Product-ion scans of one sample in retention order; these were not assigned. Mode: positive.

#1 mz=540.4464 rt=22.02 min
72.9142 5
89.0601 83
133.0858 100
147.1634 5
177.1120 22
327.2011 28
370.8375 5
397.1660 5

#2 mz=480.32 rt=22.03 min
89.0597 43
91.1113 44
92.1066 100
163.9500 44
175.2173 43
373.1932 44
423.3782 58
427.2933 46

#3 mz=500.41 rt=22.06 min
89.0601 4
92.1062 8
133.0856 3
177.1111 2
285.8428 2
348.6999 2
437.3430 2
455.3515 100
456.3542 38

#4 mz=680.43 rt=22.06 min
495.2646 25
496.2695 4
551.3245 48
552.3301 17
607.3885 48
608.3958 21
663.4524 19
664.4604 6
680.4333 100

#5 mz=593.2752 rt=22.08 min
55.0617 1
76.9078 1
103.9172 1
533.2543 11
534.2570 1
593.2745 100

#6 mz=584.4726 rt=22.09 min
89.0602 100
89.8965 5
133.0858 78
177.1115 27
253.7730 5
257.0990 4
356.2668 5
371.2273 10

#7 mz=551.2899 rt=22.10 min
53.9198 3
111.0937 4
188.0346 5
208.9455 5
313.8869 6
410.7929 4
425.8894 6
533.2790 100
534.2830 41
551.2899 27

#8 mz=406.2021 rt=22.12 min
71.0861 1
92.0991 2
94.0656 1
107.0858 1
119.0606 1
195.0915 4
212.1178 100
213.1211 14
313.1444 10
314.1484 1
406.2035 22

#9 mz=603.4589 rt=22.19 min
58.9389 1
66.0100 1
70.0199 1
188.2434 1
291.1924 29
292.1960 4
313.2743 1
347.2196 10
348.2249 1
557.5720 1
603.4592 100

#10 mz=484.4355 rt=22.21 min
60.0815 8
73.0748 6
85.0289 100
89.0601 14
92.1060 14
96.9023 7
133.0861 8
247.1580 6
313.2738 12
341.2467 7
425.3583 7
484.4348 98

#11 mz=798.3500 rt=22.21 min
115.0752 3
131.1208 3
179.2176 3
191.1064 91
192.1102 6
235.0961 8
357.1353 6
425.1949 100
426.1999 26
775.6697 6

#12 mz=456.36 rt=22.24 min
81.0706 1
83.0861 2
95.0860 3
97.1017 2
105.0698 2
107.0858 1
109.1013 4
119.0860 2
123.1170 2
125.0962 1
131.0857 7
133.1012 1
145.1011 4
147.0805 1
151.1116 16
157.1015 1
169.1010 1
185.1322 1
225.1638 5
233.1529 2
243.1740 26
261.1845 100
395.3282 1
421.3446 1
437.3411 2
439.3572 5
456.3561 2

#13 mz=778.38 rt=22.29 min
191.1065 45
219.0988 3
425.1956 33
426.1972 9
639.3196 6
756.7047 6
776.5629 100
776.6996 6

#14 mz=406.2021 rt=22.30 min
81.0703 1
92.1068 1
94.0655 1
95.0861 1
109.1014 1
119.0856 1
149.0237 1
195.0915 3
212.1179 100
213.1211 14
313.1431 8
314.1460 1
389.3203 1
406.2034 23

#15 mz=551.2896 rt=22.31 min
92.0989 7
98.0075 4
123.0321 5
500.4047 5
520.4144 5
533.2787 100
534.2821 40
551.2880 21

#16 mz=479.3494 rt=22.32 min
53.9192 4
97.0146 6
174.8932 6
375.2498 74
376.2534 23
479.3476 100

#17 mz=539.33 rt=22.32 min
89.0601 17
103.1318 3
133.0860 25
177.1118 10
285.3195 3
327.2002 12
482.5582 3
499.7542 3
539.3340 100

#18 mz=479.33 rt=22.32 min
92.1063 8
269.1332 8
375.2495 100
376.2552 30

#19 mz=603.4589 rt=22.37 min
74.9218 1
75.1024 1
81.0705 1
183.8783 1
291.1924 33
292.1954 7
315.3036 2
322.3140 1
333.3157 2
347.2181 13
348.2205 2
469.1942 1
603.4590 100

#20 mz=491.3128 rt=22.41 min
81.0708 2
109.1015 3
258.9512 2
307.1089 5
363.1718 27
419.2368 5
455.3521 13
491.3123 100

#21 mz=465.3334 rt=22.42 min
129.1609 3
224.0666 3
248.0724 3
351.0023 3
360.9476 3
385.2915 14
387.2433 3
465.3343 100

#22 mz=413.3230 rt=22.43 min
65.0646 3
75.9235 3
88.1031 3
89.0170 3
92.0997 8
156.1378 24
340.8918 3
413.3230 100

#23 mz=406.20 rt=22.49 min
57.0705 2
69.0705 1
71.0862 1
81.0704 2
93.0703 2
95.0858 4
97.1015 1
107.0855 2
109.1015 2
119.0856 1
121.1009 1
123.1170 2
133.1013 1
135.1166 2
147.1172 2
149.1328 2
161.1311 1
163.1478 17
175.1479 1
177.1637 2
195.0912 1
212.1180 100
213.1214 10
229.1957 1
265.1954 1
269.1902 2
269.2228 1
283.2059 8
283.2334 1
309.2210 2
313.1442 5
314.1474 1
319.2414 1
337.2511 2
389.3193 12
406.2021 52

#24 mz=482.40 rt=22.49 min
89.0602 98
133.0854 94
177.1124 45
179.9844 13
283.1761 100
326.6801 11
327.2887 68

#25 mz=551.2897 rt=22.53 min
59.8804 5
68.5211 4
78.6945 5
82.3586 5
94.5570 5
97.2575 5
533.2781 100
534.2826 30
551.2920 25

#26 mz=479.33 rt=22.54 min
78.9855 13
307.2237 26
396.6786 15
429.3711 100
430.3760 29
447.3819 25
448.3937 20
461.4018 70
462.4011 22

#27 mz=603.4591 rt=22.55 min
69.0697 1
92.0998 3
291.1926 33
292.1962 3
347.2192 14
603.4595 100

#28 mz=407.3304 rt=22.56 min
56.9163 1
57.0706 3
71.0863 4
77.9147 1
85.1018 3
89.0601 32
94.0656 3
95.0859 3
103.8782 1
109.1018 2
119.0601 1
123.1170 2
125.9438 1
133.0860 15
151.0966 2
163.1482 4
195.0925 3
195.1227 26
212.1180 100
213.1214 19
281.9149 1
313.1448 7
407.3303 6

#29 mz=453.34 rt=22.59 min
73.0289 2
85.1016 3
89.0601 30
100.9020 2
133.0858 32
135.0805 4
151.0961 2
163.0751 100
164.0785 8
177.1121 3
179.1041 2
183.8627 2
239.1486 24
299.8614 2
396.3597 2
413.2676 3
435.3239 10
453.3417 20

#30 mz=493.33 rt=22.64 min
120.1548 3
357.2375 17
363.1736 6
364.1767 6
394.9543 3
413.3236 16
420.2381 5
493.3267 100

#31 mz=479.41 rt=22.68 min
89.0601 15
92.0983 13
165.1271 13
183.1175 14
271.1656 14
300.8614 14
344.8168 12
366.0721 15
423.3743 13
429.3706 100
430.3753 47
447.3833 47
455.7257 10
461.3997 73

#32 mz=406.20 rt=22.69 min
57.0706 2
62.0901 1
71.0861 3
154.0600 1
195.0914 2
212.1179 100
213.1214 10
287.3435 1
297.8637 1
313.1435 8
314.1476 2
406.2018 50

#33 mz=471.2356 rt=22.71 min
85.1008 1
92.0996 3
92.8616 2
95.0856 2
97.1014 3
104.0709 3
440.4092 3
471.2361 100

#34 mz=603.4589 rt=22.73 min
61.9100 1
291.1595 1
291.1924 29
291.2235 1
292.1965 5
313.2741 2
322.7919 1
347.2192 10
348.2213 3
402.1507 1
603.4587 100

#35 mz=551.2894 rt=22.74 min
92.1063 5
133.0859 3
249.7888 3
306.8256 3
533.2783 100
534.2803 37
551.2874 32

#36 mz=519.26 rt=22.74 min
86.0968 4
88.9973 2
90.9777 2
100.0435 1
104.1073 47
146.9815 8
159.0655 2
195.0024 3
248.0778 2
313.2717 2
381.3015 2
405.3650 2
459.2441 42
460.2452 13
477.3349 4
479.3492 100
519.2602 78

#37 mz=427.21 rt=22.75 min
80.9485 2
104.0708 2
123.1161 2
150.9157 2
209.1419 2
387.2459 10
424.4959 2
427.2079 100

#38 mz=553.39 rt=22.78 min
82.9962 2
87.0153 2
263.1994 3
282.0850 2
313.1802 100
314.1834 16
473.3468 2
534.2820 38
535.2803 18
536.2812 4
537.2256 12
553.3864 41

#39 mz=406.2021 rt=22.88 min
94.0655 1
119.0603 3
195.0914 4
212.1178 100
213.1214 13
313.1449 8
314.1467 1
406.2028 25

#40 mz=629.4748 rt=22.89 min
89.0604 20
133.0860 10
291.1938 18
347.2205 10
629.4747 100

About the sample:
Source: Theonella swinhoei
Acquired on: Q Exactive
Preparation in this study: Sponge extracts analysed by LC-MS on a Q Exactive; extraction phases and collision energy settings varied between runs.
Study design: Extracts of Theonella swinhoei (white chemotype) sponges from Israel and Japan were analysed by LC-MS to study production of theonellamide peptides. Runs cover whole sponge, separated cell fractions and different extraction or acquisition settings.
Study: Theonella swinhoei (white chemotype)
